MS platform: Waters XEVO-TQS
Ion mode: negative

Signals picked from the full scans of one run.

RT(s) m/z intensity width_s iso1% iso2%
292 294.482 2.0e6 45 - -
292 294.994 2.0e6 27 - -
292 236.595 1.9e6 14 - -
292 212.582 1.4e6 20 - -
294 235.122 2.4e6 43 - -
294 254.973 2.4e6 31 - -
294 232.433 2.2e6 14 - -
294 283.532 2.1e6 29 - -
294 219.369 1.9e6 45 - -
294 214.887 1.8e6 18 - -
294 119.725 1.7e6 45 - -
294 233.329 1.6e6 24 - -
294 276.937 1.4e6 18 - -
296 294.290 2.7e6 33 - -
296 294.546 2.6e6 14 - -
296 325.537 2.5e6 45 - -
296 233.265 2.5e6 73 - -
296 297.043 2.5e6 63 - -
296 294.866 2.4e6 47 - -
296 136.824 2.4e6 57 - -
296 313.820 2.1e6 57 - -
296 155.139 2.1e6 18 - -
296 123.823 2.0e6 22 - -
296 297.876 1.9e6 33 - -
296 194.843 1.4e6 18 - -
298 94.748 5.4e6 135 - -
298 205.730 3.3e6 90 - -
298 234.610 3.2e6 37 - -
298 207.843 2.8e6 29 - -
298 236.403 2.3e6 16 - -
298 125.873 1.6e6 12 - -
300 146.494 3.4e6 12 - -
300 311.386 3.1e6 27 - -
300 203.616 2.9e6 86 - -
300 325.794 2.8e6 22 - -
300 232.625 2.7e6 33 - -
300 296.723 2.5e6 14 - -
300 294.354 2.3e6 22 - -
300 214.823 2.2e6 16 - -
300 136.632 2.2e6 24 - -
